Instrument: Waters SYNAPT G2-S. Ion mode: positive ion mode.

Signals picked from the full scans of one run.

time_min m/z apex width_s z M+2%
0.29 220.115 2.8e2 16 - -
0.62 268.948 2.8e3 17 - -
0.76 218.988 2.7e3 20 - -
0.76 244.079 2.6e3 12 - -
0.76 453.125 1.8e3 17 - -
0.76 332.095 1.5e3 29 - -
0.84 143.119 2.6e3 13 - -
0.84 169.061 2.6e3 20 - -
0.84 126.092 2.4e3 13 - -
0.84 158.093 2.2e3 24 - -
0.84 146.118 1.9e3 17 - -
0.84 146.028 1.7e3 13 - -
0.84 255.097 1.7e3 13 - -
0.84 183.077 1.7e3 33 - -
0.84 172.097 1.5e3 32 - -
0.84 159.077 1.4e3 20 - -
0.84 176.068 1.4e3 17 - -
0.84 123.056 1.4e3 17 - -
0.84 147.077 1.3e3 13 - -
0.84 200.129 1.3e3 17 - -
0.84 241.031 1.2e3 20 - -
0.84 156.102 1.2e3 17 - -
0.84 238.094 9.8e2 25 - -
0.84 491.083 8.9e2 17 - -
0.90 272.125 2.5e3 15 - -
0.90 142.939 2.1e3 17 - -
0.90 356.948 1.7e3 17 - -
0.90 173.057 1.6e3 17 - -
0.90 191.045 1.2e3 29 - -
0.90 280.096 4.2e2 80 - -
0.98 224.067 1.9e3 16 - -
0.98 189.006 1.1e3 20 - -
0.98 226.068 9.9e2 16 - -
0.98 199.961 6.0e2 25 - -
0.98 389.022 5.5e2 20 - -
1.04 230.013 2.1e3 15 - -
1.04 230.081 1.7e3 20 - -
1.04 349.139 1.6e3 20 - -
1.04 311.075 1.4e3 16 - -
1.04 350.124 1.4e3 15 - -
1.04 186.992 1.2e3 16 - -
1.04 185.104 1.1e3 25 - -
1.04 273.975 1.1e3 20 - -
1.04 173.961 1.0e3 16 - -
1.04 111.008 9.1e2 16 - -
1.04 317.019 7.4e2 20 - -
1.04 124.992 7.3e2 15 - -
1.10 199.108 2.7e3 25 - -
1.10 197.006 1.9e3 20 - -
1.10 157.014 1.8e3 15 - -
1.10 332.113 1.1e3 20 - -
1.10 331.129 1.0e3 16 - -
1.10 229.097 9.7e2 20 - -
1.10 235.080 8.7e2 25 - -
1.18 303.071 2.8e3 16 - -
1.18 112.051 2.8e3 37 - -
1.18 181.097 2.4e3 23 - -
1.18 143.034 1.9e3 16 - -
1.18 203.049 1.6e3 13 - -
1.18 213.037 1.4e3 15 - -
1.18 230.139 1.2e3 40 - -
1.18 227.140 9.6e2 13 - -
1.18 272.111 8.0e2 21 - -
1.18 271.108 7.3e2 20 - -
1.24 230.102 2.2e3 20 - -
1.24 198.074 2.0e3 21 - -
1.24 269.111 1.7e3 20 - -
1.24 267.077 9.3e2 25 - -
1.24 243.159 8.7e2 21 - -
1.24 167.082 8.6e2 16 - -
1.24 163.087 8.1e2 16 - -
1.31 136.932 2.0e3 36 - -
1.31 242.064 1.5e3 16 - -
1.31 164.107 1.4e3 16 - -
1.31 182.046 6.4e2 28 - -
1.31 375.186 6.1e2 35 - -
1.31 177.958 3.6e2 16 - -
1.37 137.061 2.4e3 20 - -
1.37 108.045 1.7e3 20 - -
1.37 217.017 1.6e3 16 - -
1.37 185.093 1.2e3 20 - -
1.37 406.096 6.2e2 33 - -
1.37 311.124 5.4e2 20 - -
1.37 193.930 4.5e2 20 - -
1.37 215.971 4.1e2 28 - -
1.37 268.081 4.0e2 20 - -
1.45 149.023 2.7e3 15 - -
1.45 104.071 2.1e3 20 - -
1.45 143.083 1.2e3 20 - -
1.45 274.165 6.4e2 16 - -
1.45 143.002 6.4e2 16 - -
1.45 115.967 4.9e2 31 - -
1.45 139.989 4.5e2 23 - -
1.51 112.076 2.6e3 16 - -
1.51 166.123 1.3e3 12 - -
1.51 190.046 1.3e3 12 - -
1.51 359.038 7.2e2 23 - -
1.51 144.993 5.4e2 25 - -
1.51 219.049 3.6e2 28 - -
1.51 223.907 3.3e2 20 - -
